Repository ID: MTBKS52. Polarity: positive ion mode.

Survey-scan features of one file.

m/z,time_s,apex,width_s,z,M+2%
111.017,4,1.0e1,6,-,-
241.885,4,2.1e1,3,-,-
145.930,5,3.3e1,5,-,-
118.944,5,1.1e1,5,-,-
156.964,5,8.4e0,6,-,-
139.957,6,1.4e1,4,-,-
126.948,6,6.7e0,4,-,-
112.956,7,1.1e1,7,-,-
114.968,8,1.8e1,8,-,-
130.002,9,1.1e1,5,-,-
241.889,9,1.5e1,5,-,-
143.959,10,3.0e1,7,-,-
159.968,10,1.0e1,5,-,-
145.936,10,2.9e1,3,-,-
142.962,11,1.6e1,6,-,-
147.947,11,6.1e0,3,-,-
101.963,12,5.1e0,5,-,-
117.936,12,3.2e1,17,-,-
156.969,12,7.7e0,7,-,-
114.965,13,1.7e1,5,-,-
107.952,13,1.3e1,4,-,-
102.090,13,5.1e0,4,-,-
137.962,15,7.1e0,4,-,-
186.957,15,3.1e1,12,-,-
146.943,17,6.3e0,7,-,-
111.026,18,6.3e0,6,-,-
281.052,18,6.1e0,3,-,-
135.949,20,1.5e1,5,-,-
111.977,20,5.6e0,5,-,-
126.964,20,5.4e0,5,-,-
107.947,20,7.1e0,6,-,-
130.011,21,7.1e0,4,-,-
106.985,21,7.1e0,5,-,-
117.938,23,3.2e1,6,-,-
140.990,23,8.2e0,4,-,-
135.943,24,1.7e1,14,-,-
163.943,24,1.2e1,6,-,-
114.970,24,1.3e1,10,-,-
258.881,24,1.3e1,7,-,-
182.970,24,1.3e1,9,-,-
143.960,25,3.8e1,11,-,-
111.025,25,7.0e0,4,-,-
158.004,26,1.8e1,12,-,-
112.956,26,1.1e1,4,-,-
130.007,26,1.0e1,2,-,-
100.929,26,9.1e0,4,-,-
303.891,26,6.3e0,4,-,-
128.954,26,4.3e1,13,-,-
143.963,27,2.8e1,6,-,-
118.948,27,1.2e1,7,-,-
118.941,28,1.5e1,4,-,-
303.871,29,6.1e0,5,-,-
186.954,30,3.1e1,15,-,-
117.935,31,3.1e1,16,-,-
241.880,31,1.6e1,3,-,-
149.952,31,5.1e0,5,-,-
142.960,32,1.0e1,4,-,-
106.992,32,6.1e0,7,-,-
102.088,32,5.8e0,3,-,-
186.958,33,3.1e1,5,-,-
135.945,33,1.6e1,3,-,-
111.973,34,7.1e0,3,-,-
100.934,34,6.1e0,5,-,-
130.005,35,7.8e0,5,-,-
153.959,35,5.1e0,3,-,-
112.960,35,1.3e1,4,-,-
135.943,35,1.2e1,3,-,-
143.960,36,3.7e1,5,-,-
102.014,36,9.1e0,6,-,-
159.965,36,1.0e1,5,-,-
118.947,38,1.5e1,4,-,-
101.967,38,7.1e0,4,-,-
126.966,38,6.1e0,5,-,-
158.002,38,1.1e1,4,-,-
114.965,38,9.1e0,4,-,-
101.961,38,6.1e0,4,-,-
118.943,39,9.1e0,6,-,-
129.139,41,1.2e1,3,-,-
105.005,42,2.7e1,5,-,-
942.743,42,7.1e0,3,-,-
256.940,43,4.5e1,4,-,-
117.946,43,4.5e1,4,-,-
301.899,43,4.5e1,4,-,-
441.880,43,4.5e1,4,-,-
475.773,43,3.9e1,3,-,-
557.854,43,3.7e1,3,-,-
123.043,43,3.7e1,4,-,-
327.895,43,3.4e1,3,-,-
110.265,43,2.3e1,3,-,-
153.035,43,2.0e1,3,-,-
224.908,43,2.0e1,3,-,-
203.920,43,2.0e1,4,-,-
354.931,43,1.5e1,3,-,-
701.781,43,4.9e1,4,-,-
556.854,43,3.9e1,3,-,-
149.955,43,2.3e1,5,-,-
105.967,43,1.7e1,4,-,-
218.986,43,1.2e1,3,-,-
113.966,44,3.1e1,3,-,-
1366.350,47,4.4e1,2,-,-
